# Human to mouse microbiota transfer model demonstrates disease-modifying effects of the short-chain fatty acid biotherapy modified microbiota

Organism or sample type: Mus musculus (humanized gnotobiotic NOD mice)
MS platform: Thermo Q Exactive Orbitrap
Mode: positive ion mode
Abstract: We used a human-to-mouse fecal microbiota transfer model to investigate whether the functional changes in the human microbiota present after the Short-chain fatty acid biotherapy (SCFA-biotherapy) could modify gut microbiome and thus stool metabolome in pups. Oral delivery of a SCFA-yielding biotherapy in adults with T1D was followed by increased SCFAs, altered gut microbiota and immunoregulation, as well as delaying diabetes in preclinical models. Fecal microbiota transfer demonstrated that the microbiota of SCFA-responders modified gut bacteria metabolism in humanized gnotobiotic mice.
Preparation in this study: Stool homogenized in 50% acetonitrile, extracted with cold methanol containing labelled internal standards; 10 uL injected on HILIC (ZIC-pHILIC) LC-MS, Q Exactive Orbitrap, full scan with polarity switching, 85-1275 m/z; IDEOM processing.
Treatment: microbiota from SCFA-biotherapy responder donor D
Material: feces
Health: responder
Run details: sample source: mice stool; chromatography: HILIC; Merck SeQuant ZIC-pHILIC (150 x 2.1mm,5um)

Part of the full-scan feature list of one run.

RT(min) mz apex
6.02 265.097 1.7e6
6.02 290.136 1.6e6
6.02 168.066 1.5e6
6.02 186.113 1.5e6
6.02 326.159 1.5e6
6.02 305.114 1.2e6
6.03 294.097 4.6e6
6.03 196.097 4.4e6
6.03 148.097 3.2e6
6.03 195.123 2.7e6
6.03 314.123 1.9e6
6.03 223.108 1.3e6
6.03 293.113 1.3e6
6.03 351.169 1.1e6
6.05 190.108 2.3e6
6.05 309.144 2.0e6
6.05 248.092 1.7e6
6.05 312.144 1.6e6
6.05 262.129 1.4e6
6.05 216.087 1.3e6
6.05 218.139 1.1e6
6.06 130.086 4.4e6
6.06 271.129 2.2e6
6.06 273.124 1.2e6
6.08 296.149 2.2e6
6.08 286.128 1.6e6
6.08 264.087 1.5e6
6.09 226.119 2.8e6
6.09 267.134 2.6e6
6.09 218.103 2.2e6
6.09 302.122 1.3e6
6.09 227.092 1.3e6
6.11 218.093 2.3e6
6.11 213.074 2.3e6
6.11 274.129 1.5e6
6.12 244.118 2.9e6
6.12 256.130 1.9e6
6.12 258.097 1.6e6
6.12 230.139 1.2e6
6.12 146.060 1.1e6
6.14 238.108 2.9e6
6.14 326.123 1.7e6
6.14 260.161 1.4e6
6.14 338.159 1.3e6
6.15 198.077 2.6e6
6.15 144.102 1.3e6
6.17 192.087 1.4e6
6.17 259.129 1.1e6
6.18 116.071 2.7e6
6.18 140.071 2.7e6
6.18 183.066 1.2e6
6.20 286.141 3.9e6
6.20 258.145 1.3e6
6.20 176.092 1.3e6
6.22 225.124 3.2e6
6.22 152.071 1.9e6
6.22 253.118 1.7e6
6.23 298.128 2.5e6
6.23 273.066 2.0e6
6.23 194.082 1.9e6
6.23 387.188 1.4e6
6.25 212.104 3.5e6
6.25 282.097 2.1e6
6.25 100.064 1.8e6
6.25 100.082 1.6e6
6.25 255.021 1.2e6
6.26 151.097 2.2e6
6.26 313.112 1.4e6
6.26 276.108 1.1e6
6.28 217.118 1.2e6
6.28 212.128 1.1e6
6.29 281.150 3.0e6
6.29 277.048 1.5e6
6.31 369.166 1.3e6
6.32 281.092 2.4e6
6.32 184.097 2.4e6
6.32 262.108 1.9e6
6.32 285.076 1.8e6
6.34 111.044 1.6e6
6.34 396.129 1.2e6
6.35 210.077 2.2e6
6.35 301.119 1.2e6
6.37 224.092 3.2e6
6.37 324.144 2.3e6
6.37 235.060 2.1e6
6.37 368.134 1.4e6
6.37 138.055 1.2e6
6.38 127.039 6.3e6
6.38 310.128 3.9e6
6.38 171.113 3.7e6
6.38 563.138 3.2e6
6.38 285.157 3.2e6
6.40 309.037 3.1e6
6.40 241.118 2.4e6
6.40 225.076 2.2e6
6.41 243.087 3.9e6
6.41 334.090 2.4e6
6.41 202.108 2.4e6
6.41 100.068 1.8e6
6.41 324.158 1.2e6
6.43 134.081 4.1e6
6.43 168.123 1.3e6
6.44 100.082 1.8e6
6.44 183.113 1.7e6
6.44 200.148 1.5e6
6.44 211.061 1.2e6
6.44 271.112 1.2e6
6.44 367.150 1.2e6
6.46 370.149 2.4e6
6.47 96.044 1.5e6
6.47 101.073 1.2e6
6.49 110.060 1.7e6
6.53 169.098 2.9e6
6.53 174.077 2.6e6
6.53 100.083 2.2e6
6.55 266.125 2.6e6
6.55 168.114 1.9e6
6.59 100.087 2.6e6
6.61 192.139 1.2e6
6.64 276.087 1.3e6
6.64 255.038 1.3e6
6.66 329.135 1.4e6
6.69 100.069 1.6e6
6.87 295.080 1.5e6
6.90 130.159 1.2e6
6.98 100.082 1.2e6
7.13 155.082 5.1e6
7.16 124.040 3.3e6
7.28 100.063 1.2e6
7.42 276.196 1.8e6
7.45 144.982 3.5e6
7.46 452.322 1.9e6
7.46 146.981 1.6e6
7.48 310.274 2.1e6
7.51 274.108 1.5e6
7.51 362.172 1.2e6
7.53 351.155 3.8e6
7.53 362.254 3.8e6
7.53 630.298 2.8e6
7.53 298.148 1.7e6
7.54 426.322 3.6e6
7.54 397.197 1.5e6
7.56 245.186 1.8e6
7.56 524.371 1.7e6
7.56 276.181 1.3e6
7.56 416.171 1.2e6
7.57 281.092 4.9e6
7.57 520.338 3.1e6
7.57 701.494 2.9e6
7.57 522.355 2.8e6
7.57 453.846 2.5e6
7.57 568.339 1.8e6
7.57 651.361 1.7e6
7.59 556.298 5.4e6
7.59 611.266 2.6e6
7.59 316.321 1.9e6
7.60 391.208 2.5e6
7.60 482.360 2.1e6
7.60 293.113 2.1e6
7.60 296.162 2.0e6
7.60 408.165 1.6e6
7.60 318.167 1.4e6
7.60 396.128 1.4e6
7.62 302.306 6.4e6
7.62 380.134 5.8e6
7.62 254.150 4.8e6
7.62 352.139 3.9e6
7.62 296.149 3.8e6
7.62 473.214 3.0e6
7.62 356.189 3.0e6
7.62 370.150 2.9e6
7.62 362.124 2.5e6
7.62 478.293 2.4e6
7.62 316.139 2.2e6
7.62 282.097 2.2e6
7.62 250.192 2.1e6
7.62 302.123 2.0e6
7.62 317.150 2.0e6
7.62 326.209 1.9e6
7.62 411.295 1.9e6
7.62 365.171 1.8e6
7.62 395.182 1.7e6
7.62 447.130 1.6e6
7.62 388.188 1.5e6
7.62 291.134 1.4e6
7.62 304.188 1.3e6
7.62 346.149 1.2e6
7.62 272.149 1.2e6
7.62 393.166 1.2e6
7.62 240.135 1.2e6
7.63 310.129 6.4e6
7.63 402.285 6.3e6
7.63 168.114 6.2e6
7.63 338.137 6.0e6
7.63 298.097 5.7e6
7.63 323.124 5.6e6
7.63 324.143 5.6e6
7.63 279.135 5.5e6
7.63 206.118 4.3e6
7.63 239.139 4.3e6
7.63 287.140 4.2e6
7.63 231.170 4.1e6
7.63 208.097 3.8e6
7.63 268.130 3.8e6
7.63 234.150 3.7e6
7.63 336.253 3.6e6
7.63 340.138 3.5e6
7.63 208.134 3.5e6
7.63 326.159 3.5e6
7.63 280.118 3.5e6
7.63 220.098 3.4e6
7.63 297.181 3.4e6
7.63 243.087 3.3e6
7.63 316.285 3.2e6
7.63 533.328 3.2e6
7.63 337.176 3.2e6
7.63 317.114 3.1e6
7.63 326.269 3.0e6
7.63 293.149 3.0e6
7.63 212.128 2.9e6
7.63 306.133 2.9e6
7.63 425.193 2.9e6
7.63 354.154 2.8e6
7.63 154.087 2.7e6
7.63 169.098 2.7e6
7.63 400.270 2.6e6
7.63 452.312 2.6e6
7.63 480.309 2.5e6
7.63 364.139 2.5e6
7.63 333.144 2.5e6
7.63 468.308 2.4e6
7.63 180.102 2.4e6
7.63 350.208 2.3e6
7.63 344.133 2.3e6
7.63 309.206 2.3e6
7.63 278.139 2.3e6
7.63 338.160 2.2e6
7.63 258.146 2.2e6
7.63 336.192 2.2e6
7.63 379.151 2.2e6
7.63 246.113 2.2e6
7.63 621.314 2.2e6
7.63 520.281 2.2e6
7.63 330.203 2.1e6
7.63 280.155 2.1e6
7.63 329.134 2.1e6
7.63 348.144 2.1e6
7.63 298.142 2.0e6
7.63 276.088 2.0e6
7.63 314.159 1.9e6
7.63 349.176 1.9e6
7.63 368.134 1.9e6
7.63 364.187 1.9e6
7.63 366.155 1.9e6
7.63 286.128 1.8e6
7.63 318.301 1.7e6
7.63 355.168 1.7e6
7.63 322.214 1.6e6
7.63 291.196 1.6e6
7.63 268.154 1.5e6
7.63 320.163 1.5e6
7.63 270.146 1.5e6
7.63 244.098 1.5e6
7.63 332.219 1.5e6
7.63 304.118 1.4e6
7.63 218.082 1.4e6
7.63 253.155 1.4e6
7.63 298.177 1.4e6
7.63 362.144 1.4e6
7.63 366.204 1.4e6
7.63 275.161 1.4e6
7.63 302.209 1.4e6
7.63 345.146 1.3e6
7.63 376.189 1.3e6
7.63 375.155 1.2e6
7.63 564.236 1.2e6
7.65 263.139 6.3e6
7.65 541.267 5.6e6
7.65 639.324 5.3e6
7.65 224.128 5.2e6
7.65 237.124 5.2e6
7.65 344.183 5.0e6
7.65 248.114 4.7e6
7.65 325.176 4.7e6
7.65 306.149 4.7e6
7.65 228.123 4.7e6
7.65 591.319 4.4e6
7.65 184.109 4.4e6
7.65 252.123 4.3e6
7.65 254.139 4.1e6
7.65 196.134 4.1e6
7.65 343.130 4.0e6
7.65 355.186 3.6e6
7.65 542.271 3.6e6
7.65 243.098 3.5e6
7.65 308.112 3.5e6
7.65 334.238 3.5e6
7.65 313.117 3.2e6
7.65 153.066 3.2e6
7.65 301.119 3.1e6
7.65 200.140 3.0e6
7.65 257.150 3.0e6
7.65 218.139 2.9e6
7.65 266.139 2.9e6
7.65 198.113 2.9e6
7.65 321.158 2.9e6
7.65 188.129 2.9e6
7.65 283.165 2.8e6
7.65 353.171 2.7e6
7.65 361.140 2.6e6
7.65 152.082 2.6e6
7.65 329.114 2.5e6
7.65 363.154 2.4e6
7.65 264.123 2.4e6
7.65 285.125 2.2e6
7.65 307.166 2.1e6
7.65 326.175 2.1e6
7.65 320.113 2.1e6
7.65 389.204 2.1e6
7.65 369.167 1.9e6
7.65 308.150 1.9e6
7.65 444.213 1.9e6
7.65 251.139 1.9e6
7.65 350.124 1.9e6
7.65 300.193 1.9e6
7.65 178.087 1.8e6
7.65 355.150 1.8e6
7.65 192.102 1.8e6
7.65 389.171 1.8e6
7.65 336.144 1.8e6
7.65 289.155 1.8e6
7.65 372.165 1.7e6
7.65 275.139 1.7e6
7.65 239.120 1.6e6
7.65 242.139 1.6e6
7.65 249.124 1.6e6
7.65 217.155 1.6e6
7.65 247.108 1.6e6
7.65 237.135 1.5e6
7.65 302.104 1.5e6
7.65 204.160 1.5e6
7.65 227.140 1.5e6
7.65 252.135 1.4e6
7.65 368.113 1.3e6
7.65 293.212 1.3e6
7.65 306.098 1.3e6
7.65 232.097 1.1e6
7.66 292.118 4.3e6
7.66 262.108 4.3e6
7.66 479.215 3.5e6
7.66 250.144 3.4e6
7.66 429.145 3.1e6
7.66 477.145 3.0e6
7.66 335.182 2.6e6
7.66 335.161 2.5e6
7.66 557.300 2.3e6
7.66 337.139 2.2e6
7.66 283.129 2.2e6
7.66 273.123 2.1e6
7.66 381.165 2.0e6
7.66 197.129 1.7e6
7.66 227.151 1.7e6
7.66 496.305 1.4e6
7.66 350.174 1.3e6
7.66 360.193 1.2e6
7.68 325.139 5.7e6
7.68 549.292 4.3e6
7.68 255.087 2.9e6
7.68 323.160 2.8e6
7.68 216.103 2.4e6
7.68 367.150 2.1e6
7.68 431.215 1.8e6
7.68 300.157 1.7e6
7.68 227.093 1.4e6
7.68 329.171 1.2e6
7.69 258.134 5.4e6
7.69 327.154 4.5e6
7.69 186.113 4.2e6
7.69 105.055 4.0e6
7.69 174.113 3.9e6
7.69 341.170 3.8e6
7.69 270.133 3.7e6
7.69 190.050 2.9e6
7.69 269.175 2.7e6
7.69 281.115 2.4e6
7.69 377.193 2.3e6
7.69 261.124 2.0e6
7.69 297.157 1.9e6
7.69 264.108 1.9e6
7.69 452.241 1.9e6
7.69 258.124 1.6e6
7.69 258.080 1.4e6
7.69 133.101 1.3e6
7.71 226.119 5.4e6
7.71 284.126 4.3e6
7.71 301.104 3.7e6
7.71 191.092 3.6e6
7.71 230.139 2.6e6
7.71 87.044 2.6e6
7.71 200.129 2.4e6
